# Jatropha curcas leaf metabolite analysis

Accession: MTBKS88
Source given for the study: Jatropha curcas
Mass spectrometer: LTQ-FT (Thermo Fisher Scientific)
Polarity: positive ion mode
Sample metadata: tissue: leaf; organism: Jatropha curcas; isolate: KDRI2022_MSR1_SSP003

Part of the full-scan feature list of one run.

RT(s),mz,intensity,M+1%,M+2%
1232,608.268,4.5e3,-,-
1232,213.018,3.5e3,-,-
1234,596.155,1.3e4,-,-
1234,596.145,3.1e3,-,-
1234,539.632,3.0e3,-,-
1236,551.352,3.8e3,-,-
1237,379.039,1.8e4,14,51
1237,304.635,6.7e3,-,-
1237,405.464,3.2e3,-,-
1239,610.212,6.8e3,-,-
1241,469.354,2.1e4,38,-
1241,553.262,1.5e4,-,-
1241,311.995,1.4e4,-,-
1241,236.184,1.3e4,14,-
1241,540.947,8.4e3,-,-
1241,612.209,6.6e3,-,-
1241,305.142,6.4e3,-,-
1241,810.439,6.4e3,-,-
1241,405.208,5.9e3,-,-
1241,843.456,5.5e3,-,-
1241,641.271,3.1e3,-,-
1243,249.206,7.7e3,-,-
1243,208.039,6.6e3,-,-
1243,570.827,5.1e3,-,-
1243,739.239,3.5e3,-,-
1246,553.930,5.7e3,-,-
1248,596.155,2.2e4,21,-
1248,611.288,1.8e4,-,-
1248,304.641,1.0e4,-,-
1248,405.459,5.2e3,-,-
1248,382.029,5.1e3,-,-
1250,309.004,7.1e3,-,-
1250,818.414,5.7e3,53,-
1250,305.136,5.2e3,-,-
1250,391.284,3.3e3,-,-
1250,608.775,3.0e3,-,-
1253,298.189,3.1e3,-,-
1255,541.281,7.6e3,-,-
1255,415.198,5.8e3,-,-
1255,405.447,4.5e3,-,-
1255,821.893,4.0e3,62,-
1255,855.401,3.1e3,64,-
1255,832.898,3.1e3,-,-
1257,382.029,4.0e3,-,-
1257,562.342,3.6e3,-,-
1260,304.641,1.0e4,-,-
1260,311.001,4.7e3,-,-
1260,635.297,3.0e3,-,-
1262,309.004,6.2e3,-,-
1262,1124.651,5.2e3,-,-
1262,1123.725,3.2e3,-,-
1262,843.440,3.2e3,-,-
1266,311.995,1.4e4,-,-
1266,405.459,4.9e3,-,-
1268,519.215,6.6e3,-,-
1268,266.233,4.2e3,-,-
1269,271.188,1.7e4,18,-
1269,822.410,8.3e3,-,-
1269,405.208,7.4e3,-,-
1269,812.977,2.9e3,-,-
1271,359.754,3.1e3,-,-
1274,469.354,1.5e4,-,-
1274,208.039,6.2e3,-,-
1274,467.189,5.6e3,-,-
1274,311.001,5.2e3,-,-
1274,812.422,4.2e3,-,-
1276,820.980,3.5e3,-,-
1276,462.234,3.2e3,-,-
1279,236.184,1.6e4,-,-
1279,309.004,5.6e3,-,-
1279,454.141,4.6e3,-,-
1279,814.973,3.8e3,-,-
1279,822.909,3.7e3,-,-
1281,208.039,6.6e3,-,-
1281,305.142,5.0e3,-,-
1281,405.447,4.1e3,-,-
1283,453.125,7.5e3,-,-
1283,382.029,4.9e3,-,-
1283,539.602,3.0e3,-,-
1284,537.092,9.3e3,-,-
1284,475.121,4.9e3,-,-
1284,543.109,4.5e3,-,-
1284,470.166,4.1e3,-,-
1287,304.635,6.3e3,-,-
1287,553.930,5.1e3,-,-
1290,236.184,1.5e4,-,-
1290,381.026,3.0e3,-,-
1293,266.233,4.1e3,-,-
1295,405.459,5.3e3,-,-
1297,379.039,2.1e4,-,-
1297,469.354,1.9e4,39,-
1297,814.989,1.7e4,35,109
1297,309.004,6.2e3,-,-
1297,405.447,4.8e3,-,-
1299,812.993,7.1e3,-,-
1301,331.103,4.4e3,-,-
1302,818.984,9.2e3,-,-
1302,415.449,4.4e3,-,-
1306,462.234,8.7e3,28,-
1307,467.189,1.5e4,25,-
